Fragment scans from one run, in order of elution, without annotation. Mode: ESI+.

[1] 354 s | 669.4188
124.9381 : 35
156.0756 : 39
180.9897 : 37
187.0885 : 45
257.0734 : 45
260.8526 : 37
282.2796 : 51
290.9149 : 43
337.0991 : 182
338.1109 : 57
346.0059 : 33
347.1901 : 51
355.0809 : 35
366.1391 : 43
380.0242 : 55
407.0536 : 33
469.0563 : 39
519.0059 : 43
552.7622 : 39
597.3121 : 51
604.8227 : 53
613.9337 : 39
619.0845 : 65
624.8594 : 35
633.1360 : 53
660.9456 : 71
669.4167 : 999

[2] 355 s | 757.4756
90.0688 : 65
159.0604 : 71
164.9299 : 55
169.9914 : 59
199.0946 : 68
243.1205 : 65
244.8949 : 68
301.1587 : 62
316.8322 : 86
337.1005 : 86
341.1230 : 62
345.1620 : 65
413.1702 : 74
464.9190 : 80
531.9695 : 55
557.7758 : 49
571.0192 : 86
648.9749 : 59
660.9534 : 123
673.8627 : 49
695.6865 : 59
700.7464 : 49
734.1407 : 49
736.9417 : 71
741.9095 : 145
753.2635 : 111
753.5203 : 52
757.4648 : 999

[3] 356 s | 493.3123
124.9335 : 44
142.9086 : 31
142.9534 : 47
171.0648 : 54
174.9972 : 33
240.9207 : 28
242.2927 : 30
251.1587 : 28
254.8855 : 33
275.2563 : 56
345.1808 : 31
348.1139 : 47
365.1375 : 38
366.1403 : 45
392.8207 : 30
433.8044 : 65
434.1594 : 38
446.8673 : 37
451.0661 : 37
452.8160 : 70
455.0472 : 31
469.0588 : 30
471.8619 : 37
473.3381 : 33
475.8448 : 42
490.3351 : 63
493.3124 : 999

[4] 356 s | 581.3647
105.0323 : 57
121.0598 : 67
127.0334 : 55
155.0644 : 40
162.9447 : 42
220.9076 : 92
242.2846 : 420
267.0979 : 57
274.9060 : 45
314.9730 : 50
324.8629 : 57
330.8018 : 50
331.1689 : 75
337.0507 : 45
337.1101 : 52
351.1636 : 45
364.1751 : 47
365.1461 : 47
369.1897 : 40
376.8401 : 45
384.7891 : 45
404.8202 : 40
410.8205 : 50
418.0631 : 67
426.7816 : 92
442.9444 : 50
454.8135 : 57
469.0670 : 55
476.8160 : 40
487.0789 : 55
489.1271 : 57
509.2693 : 50
517.0425 : 50
565.3182 : 60
578.4258 : 45
581.3660 : 999

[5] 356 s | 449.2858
85.1002 : 49
118.9209 : 44
123.0567 : 54
123.1135 : 72
149.0596 : 67
154.9310 : 81
163.0742 : 42
166.9262 : 67
224.0077 : 67
226.1464 : 57
253.0725 : 79
276.9868 : 91
278.0107 : 57
286.8840 : 84
287.0226 : 54
306.8591 : 62
307.0253 : 72
321.0135 : 57
347.0244 : 49
354.8668 : 54
367.0817 : 62
368.1042 : 49
371.0652 : 39
389.1797 : 44
414.4336 : 44
420.1761 : 39
426.9538 : 67
447.2867 : 72
449.2858 : 999

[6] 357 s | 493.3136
90.0594 : 52
99.0801 : 72
138.0297 : 88
149.0509 : 72
215.0205 : 55
219.9483 : 80
234.9153 : 63
238.8957 : 58
243.1231 : 75
245.1128 : 61
255.1942 : 75
281.8680 : 61
301.1686 : 55
310.9008 : 47
320.9973 : 72
334.0972 : 88
336.8778 : 47
337.0907 : 113
365.0409 : 50
365.1768 : 50
373.2401 : 66
396.1384 : 63
403.9389 : 80
419.1803 : 105
420.8375 : 47
444.2548 : 63
450.9594 : 61
461.1943 : 75
469.0559 : 105
487.9687 : 44
490.3471 : 69
491.2297 : 55
493.3130 : 999

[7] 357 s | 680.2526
124.9366 : 41
124.9760 : 25
149.0637 : 31
180.0009 : 45
244.1052 : 26
276.9875 : 34
292.1370 : 71
296.8842 : 40
320.8018 : 29
335.1897 : 35
337.1049 : 460
338.0975 : 40
359.2091 : 49
365.1350 : 999
366.0952 : 31
366.1362 : 166
367.1169 : 26
404.8406 : 41
454.8795 : 51
471.4812 : 31
472.7551 : 41
476.2142 : 34
478.8103 : 51
483.0812 : 32
487.1718 : 26
549.7223 : 28
560.0178 : 31
583.1274 : 32
586.6596 : 25
590.1113 : 25
617.0927 : 31
620.8467 : 26
654.6637 : 45

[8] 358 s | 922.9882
190.9921 : 73
218.9116 : 61
229.9227 : 94
245.9007 : 80
245.9350 : 63
247.8649 : 63
247.9363 : 265
250.9176 : 99
256.9654 : 82
265.9425 : 63
309.9261 : 80
317.9319 : 77
321.9276 : 324
322.0293 : 66
339.9398 : 110
341.9441 : 66
361.9410 : 131
431.9519 : 96
433.9365 : 120
453.9548 : 106
480.7947 : 68
520.9418 : 87
545.9630 : 91
565.9751 : 347
566.9510 : 82
608.6070 : 66
657.9745 : 150
677.9756 : 643
678.9796 : 143
761.9828 : 77
769.9839 : 87
772.3835 : 75
789.9919 : 999
790.9756 : 181
810.0065 : 75
859.0422 : 68

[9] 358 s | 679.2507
190.9590 : 65
216.9140 : 54
221.0015 : 49
243.0986 : 60
278.9919 : 43
306.8498 : 58
336.1219 : 114
337.1050 : 519
337.1660 : 60
338.1115 : 206
340.0496 : 49
365.0439 : 63
365.1372 : 999
366.0561 : 58
366.1380 : 385
367.1448 : 63
444.2150 : 69
479.0490 : 56
480.8218 : 36
487.1235 : 65
514.9135 : 38
540.8752 : 43
578.9899 : 63
579.7023 : 45
622.7314 : 40
676.7542 : 56
677.4689 : 38

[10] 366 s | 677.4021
133.0655 : 67
158.9697 : 57
164.9305 : 92
184.0580 : 47
227.0830 : 69
227.1244 : 79
265.0086 : 57
336.9820 : 50
337.1061 : 999
338.1031 : 146
361.2148 : 47
365.0901 : 79
365.1357 : 754
366.1382 : 102
376.8835 : 64
382.8681 : 50
416.8799 : 47
459.8889 : 42
471.0594 : 42
479.0520 : 55
482.2005 : 42
485.0935 : 77
509.4988 : 64
529.4062 : 64
537.1093 : 59
544.7689 : 57
577.0138 : 45
582.9984 : 89
589.3525 : 50
609.9875 : 45
618.9875 : 42
656.9860 : 64
658.0089 : 47
677.4064 : 573

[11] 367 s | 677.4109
134.0922 : 53
136.9321 : 50
145.0846 : 43
195.9607 : 66
198.9686 : 50
220.8873 : 43
292.8612 : 46
308.7275 : 69
320.8239 : 50
334.8649 : 43
335.1316 : 46
336.1155 : 87
337.1055 : 615
338.1078 : 187
343.1887 : 82
349.1251 : 48
365.1393 : 965
366.1342 : 336
367.1320 : 50
368.1395 : 57
375.0799 : 69
382.8748 : 75
406.8409 : 53
451.0484 : 71
516.0868 : 43
562.8895 : 57
576.8846 : 48
577.4717 : 46
590.3652 : 55
601.2592 : 110
630.9839 : 48
631.3928 : 80
631.4221 : 80
638.9069 : 53
657.0531 : 50
677.4090 : 999

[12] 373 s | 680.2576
133.9663 : 43
152.0188 : 69
164.9298 : 78
180.0215 : 59
292.0426 : 52
306.8526 : 54
310.8806 : 59
336.1315 : 69
337.0997 : 568
337.1553 : 62
338.1175 : 135
340.0564 : 43
347.8548 : 47
365.1390 : 999
365.9346 : 45
366.0527 : 45
366.1426 : 301
367.1465 : 52
389.0836 : 45
398.1884 : 45
417.1075 : 80
451.0429 : 76
570.6933 : 38
574.8187 : 45
579.1405 : 43
582.0362 : 50
596.9466 : 54
631.4083 : 47
640.8918 : 43
657.9960 : 40
677.3970 : 189
678.4095 : 137

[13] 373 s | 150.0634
93.0326 : 163
105.0333 : 999
106.0251 : 128
150.0615 : 468

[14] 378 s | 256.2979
97.1016 : 60
105.0429 : 43
139.9804 : 43
149.0614 : 69
152.1281 : 48
153.1268 : 60
187.9734 : 62
192.0083 : 55
195.0535 : 60
233.1611 : 76
234.8819 : 74
256.2982 : 999

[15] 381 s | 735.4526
133.0023 : 62
212.0997 : 66
270.8985 : 72
284.8918 : 87
336.8196 : 69
340.8832 : 53
365.1412 : 84
389.0793 : 109
398.8262 : 59
444.2751 : 94
490.7917 : 56
506.2952 : 59
548.3299 : 87
573.2639 : 75
574.7230 : 56
575.9392 : 62
585.4923 : 59
589.3525 : 103
624.7485 : 50
656.9715 : 59
670.2714 : 56
681.0258 : 59
689.4487 : 147
690.4533 : 53
705.0723 : 112
718.9676 : 94
732.5404 : 140
733.5491 : 69
735.4535 : 999

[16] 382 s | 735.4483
135.0863 : 75
164.9295 : 52
268.1031 : 55
284.8762 : 63
313.2045 : 44
341.2101 : 80
358.8724 : 63
364.9891 : 66
372.8351 : 44
420.1826 : 47
426.7433 : 75
485.3067 : 63
485.8200 : 44
509.0525 : 58
538.5296 : 61
555.7486 : 88
572.8508 : 44
589.3437 : 50
643.4598 : 63
677.7068 : 69
689.4684 : 97
690.4563 : 119
691.4593 : 97
693.5804 : 52
713.3826 : 47
731.4880 : 52
732.4928 : 94
732.5542 : 80
735.4522 : 999

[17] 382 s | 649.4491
214.1134 : 20
272.9384 : 21
306.8619 : 26
336.1220 : 25
337.1051 : 999
338.0367 : 36
338.1069 : 194
339.1076 : 23
376.8586 : 20
412.8462 : 21
451.0602 : 28
452.0588 : 33
457.0477 : 29
495.9604 : 21
608.0577 : 30
646.8667 : 21
649.4498 : 457

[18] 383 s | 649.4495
162.9757 : 20
205.0224 : 20
256.8836 : 25
329.0353 : 24
337.0172 : 60
337.1042 : 999
338.0674 : 24
338.1104 : 173
365.0513 : 28
365.1312 : 29
365.9753 : 20
406.8474 : 25
451.0484 : 29
458.7475 : 21
469.7655 : 31
649.4490 : 308

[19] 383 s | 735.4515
101.0936 : 63
187.0194 : 103
224.0203 : 93
296.8746 : 53
316.8209 : 86
337.1055 : 149
345.0494 : 103
381.3405 : 103
400.0380 : 83
422.2339 : 66
422.7561 : 79
500.1830 : 66
560.3489 : 93
574.3702 : 76
600.7427 : 89
631.3928 : 53
632.4133 : 119
636.6856 : 106
636.9080 : 66
644.6877 : 79
653.6227 : 129
658.8616 : 109
689.4613 : 155
690.4428 : 56
732.3768 : 76
733.4933 : 103
735.4451 : 999

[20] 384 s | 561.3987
164.9304 : 26
194.9129 : 33
216.8943 : 29
237.0934 : 51
282.2863 : 20
321.1063 : 28
321.9302 : 20
337.1024 : 32
372.2351 : 26
394.2189 : 29
415.7717 : 26
455.7658 : 27
463.0230 : 18
508.7962 : 26
513.1812 : 22
559.5215 : 30
561.3986 : 999

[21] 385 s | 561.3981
118.9207 : 31
216.1076 : 33
244.8967 : 29
250.9530 : 34
270.9287 : 31
308.8761 : 50
315.1057 : 25
318.8612 : 26
337.1133 : 102
368.2645 : 29
378.9068 : 33
383.8514 : 40
385.1619 : 36
387.1695 : 29
444.9856 : 43
510.0711 : 37
513.0858 : 29
540.1664 : 25
561.3997 : 999

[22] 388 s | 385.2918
165.0968 : 124
227.8389 : 77
262.9052 : 77
266.8718 : 83
271.2026 : 64
272.9085 : 99
273.9710 : 57
318.8588 : 80
347.2828 : 134
365.3138 : 70
383.1239 : 61
383.1830 : 54
383.2672 : 70
385.2944 : 999

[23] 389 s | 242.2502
85.1020 : 356
86.0929 : 135
121.1006 : 123
136.9297 : 153
140.9872 : 153
142.9416 : 116
167.0836 : 123
172.9473 : 135
185.0959 : 141
200.1996 : 815
201.2078 : 202
202.9175 : 141
242.2482 : 999

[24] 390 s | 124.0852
116.9702 : 52
124.0866 : 999

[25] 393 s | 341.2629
77.0391 : 65
105.0350 : 164
106.0357 : 44
115.0495 : 42
142.9333 : 65
142.9502 : 72
163.0748 : 999
164.0837 : 76
211.0582 : 46
226.8864 : 37
239.1784 : 53
264.9353 : 51
290.8690 : 39
299.1652 : 37
335.6965 : 39
337.1053 : 53
339.1151 : 319
339.2175 : 37
339.2955 : 39

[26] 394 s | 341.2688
105.0329 : 143
136.9319 : 53
142.9454 : 70
163.0749 : 999
260.8340 : 59
300.2339 : 53
300.8915 : 59
301.1409 : 62
322.2881 : 70
324.8586 : 62
332.2184 : 50
339.1073 : 325
339.1882 : 56
341.2670 : 392

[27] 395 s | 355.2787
90.9760 : 58
132.9648 : 41
135.0479 : 66
149.0902 : 83
177.0867 : 68
196.9980 : 112
206.8294 : 39
216.8989 : 63
229.9185 : 73
231.9739 : 46
236.0997 : 61
255.0803 : 44
283.1814 : 63
292.7890 : 54
331.2996 : 68
333.2955 : 61
338.3383 : 56
352.9498 : 54
353.4183 : 41
355.2839 : 999

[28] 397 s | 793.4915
87.0399 : 90
164.9335 : 36
200.1303 : 82
223.9439 : 40
232.0845 : 34
239.1569 : 50
255.2263 : 42
256.1268 : 55
266.8840 : 34
288.8188 : 36
298.8928 : 63
340.0491 : 55
346.8616 : 48
365.1508 : 46
382.8630 : 84
401.1615 : 40
462.8661 : 46
467.2217 : 48
480.1077 : 40
496.8112 : 32
502.8372 : 61
519.2147 : 53
574.7541 : 36
610.9349 : 34
633.8259 : 38
668.9263 : 38
689.4579 : 40
692.7631 : 32
694.8165 : 38
694.9473 : 46
698.0193 : 38
747.4871 : 151
788.4374 : 34
789.5381 : 80
790.5506 : 42
793.4891 : 999

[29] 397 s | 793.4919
87.0421 : 46
164.9371 : 26
168.0753 : 35
201.0167 : 49
203.1282 : 39
206.7983 : 49
214.8806 : 24
243.1221 : 38
264.9273 : 34
314.8482 : 32
316.8926 : 32
334.8416 : 31
337.1132 : 34
365.1430 : 59
388.8775 : 31
412.0964 : 27
430.9803 : 34
469.0122 : 31
481.2954 : 45
491.2744 : 39
522.9722 : 40
599.0438 : 38
615.0833 : 36
631.4239 : 58
638.7650 : 30
645.5405 : 42
652.9606 : 38
684.7652 : 36
701.6874 : 30
718.6330 : 27
728.5509 : 30
747.4836 : 78
748.4944 : 32
789.4741 : 27
789.5376 : 115
793.4949 : 999

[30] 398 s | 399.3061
83.0484 : 87
114.9480 : 78
127.9973 : 87
142.9471 : 100
149.0600 : 136
176.9469 : 94
233.0770 : 103
246.9913 : 68
249.0971 : 91
283.2705 : 107
285.8837 : 55
300.8507 : 74
300.8918 : 61
303.9024 : 84
327.1637 : 55
337.0873 : 68
368.3750 : 71
373.1909 : 52
399.3093 : 999

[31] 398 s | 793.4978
159.1409 : 60
216.1518 : 73
241.1455 : 53
300.9939 : 88
310.2559 : 45
318.8655 : 70
338.0942 : 93
339.2929 : 53
365.1318 : 53
382.8692 : 60
398.8310 : 106
414.7910 : 58
437.9982 : 78
451.0734 : 45
457.0568 : 53
479.9541 : 73
485.2750 : 50
506.7673 : 48
516.0195 : 86
518.8104 : 91
576.7319 : 45
597.2191 : 53
613.0126 : 65
689.4329 : 45
692.9650 : 70
695.9334 : 58
736.3405 : 63
747.4891 : 237
747.5408 : 60
789.4597 : 58
789.5419 : 103
789.5950 : 68
790.5479 : 48
790.5886 : 133
790.8250 : 70
793.4880 : 999

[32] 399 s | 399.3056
139.0069 : 94
186.9133 : 114
202.0862 : 81
213.0494 : 140
266.8941 : 78
282.8852 : 65
300.1645 : 146
301.1756 : 65
311.2875 : 71
339.1020 : 81
341.1695 : 75
355.1786 : 62
357.2323 : 68
365.1471 : 55
390.0319 : 52
399.3061 : 999

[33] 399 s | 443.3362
163.0714 : 51
164.8966 : 43
177.0686 : 29
192.8904 : 36
218.9675 : 29
224.0172 : 34
244.9993 : 29
264.1306 : 31
284.8861 : 27
300.8912 : 65
341.2302 : 38
348.8424 : 29
389.1010 : 67
443.3366 : 999

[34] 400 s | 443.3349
142.9218 : 35
142.9453 : 55
163.0723 : 35
186.9092 : 48
205.1028 : 58
210.8895 : 32
233.0816 : 61
268.8921 : 37
285.8946 : 32
305.1031 : 26
347.0278 : 42
375.6941 : 27
385.1061 : 55
397.0424 : 31
400.1332 : 34
407.0449 : 42
443.3368 : 999

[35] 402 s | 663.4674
133.0953 : 47
159.1114 : 56
189.0941 : 103
214.1526 : 62
226.8894 : 64
233.0800 : 62
262.9046 : 76
266.8783 : 59
304.8404 : 103
330.8804 : 47
359.1509 : 79
379.1252 : 47
460.2757 : 94
465.1647 : 47
472.3268 : 62
473.0261 : 62
481.2709 : 70
523.0259 : 56
543.0798 : 47
601.8413 : 47
616.7955 : 47
643.5051 : 64
659.5071 : 62
660.5326 : 47
661.0500 : 50
663.4715 : 999

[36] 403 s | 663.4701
115.0767 : 24
134.0923 : 32
150.1009 : 23
164.9342 : 18
190.1162 : 27
200.0629 : 27
232.9477 : 22
240.9271 : 23
243.9272 : 22
268.9267 : 33
271.3096 : 35
329.0368 : 31
337.0643 : 27
337.1006 : 35
340.8515 : 19
351.0913 : 39
353.0340 : 20
384.8385 : 21
410.1281 : 38
414.2958 : 20
421.0541 : 19
451.0364 : 20
461.1731 : 18
466.9727 : 21
526.7418 : 19
541.7345 : 22
553.0551 : 22
580.8942 : 22
582.8931 : 23
602.6436 : 27
614.9924 : 42
621.8251 : 20
652.4186 : 21
660.5153 : 57
661.4151 : 20
663.4678 : 999

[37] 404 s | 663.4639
106.9592 : 55
164.9277 : 68
190.9661 : 42
250.1061 : 51
284.8696 : 71
300.2563 : 37
331.2417 : 35
338.1140 : 42
339.0230 : 37
352.2118 : 40
365.1301 : 35
366.1306 : 51
378.1671 : 49
392.7987 : 51
394.8805 : 75
420.8214 : 40
448.9621 : 35
451.2259 : 51
464.7155 : 44
481.2714 : 51
484.9128 : 64
487.0999 : 49
492.7090 : 64
561.8492 : 35
583.4133 : 35
587.7314 : 49
600.7216 : 55
607.3926 : 44
626.0705 : 40
631.3481 : 42
641.2600 : 37
653.9007 : 44
659.5173 : 62
661.4422 : 44
663.4705 : 999

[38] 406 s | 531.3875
133.0867 : 28
133.9844 : 22
164.9284 : 19
194.0692 : 22
203.0547 : 14
236.8689 : 14
252.9239 : 20
254.8938 : 13
284.8800 : 25
323.1408 : 18
328.2112 : 22
329.1996 : 21
337.1057 : 26
347.0897 : 24
350.9001 : 31
374.7922 : 18
408.0868 : 18
409.1073 : 14
426.8108 : 18
453.7830 : 14
483.3790 : 14
486.0161 : 18
486.8545 : 18
487.4886 : 26
497.2936 : 20
512.3669 : 14
520.0781 : 16
523.8469 : 14
528.4153 : 14
529.0541 : 18
531.3862 : 999

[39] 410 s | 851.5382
98.9857 : 47
180.9427 : 40
203.1219 : 42
244.9229 : 36
245.1490 : 42
247.8190 : 47
280.9056 : 34
284.8890 : 38
300.8537 : 40
325.7794 : 42
340.9135 : 61
362.8684 : 34
388.2365 : 47
448.8113 : 42
457.1178 : 44
472.8306 : 61
483.7431 : 34
506.7771 : 44
556.9594 : 38
557.0899 : 38
562.7568 : 40
563.7103 : 42
572.2359 : 36
699.3794 : 63
705.6423 : 44
747.4838 : 38
763.4685 : 59
805.2248 : 38
806.5474 : 114
807.5170 : 40
808.0089 : 110
847.4641 : 38
847.5789 : 99
848.4862 : 42
848.6158 : 42
851.5360 : 999

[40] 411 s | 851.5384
87.0467 : 54
124.0776 : 57
208.8851 : 52
247.9337 : 42
317.0047 : 52
338.0985 : 77
347.8145 : 50
385.2908 : 46
388.1150 : 50
401.2277 : 57
431.2299 : 42
442.8005 : 44
460.7541 : 46
471.9643 : 48
511.7606 : 52
530.7382 : 44
544.6125 : 63
607.2349 : 48
610.2799 : 44
633.5869 : 48
640.1644 : 52
643.4330 : 44
668.8037 : 44
689.5020 : 42
706.4831 : 69
760.4764 : 46
763.5057 : 48
798.7319 : 57
804.7720 : 69
805.5338 : 124
806.5295 : 92
808.0020 : 86
830.7978 : 57
834.1952 : 44
847.5704 : 50
851.5370 : 999

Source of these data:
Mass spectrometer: maXis
This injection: run type: pooled QC
Dataset: Danone fermentation study
Keywords: fecal, fermentation, fermented foods
Repository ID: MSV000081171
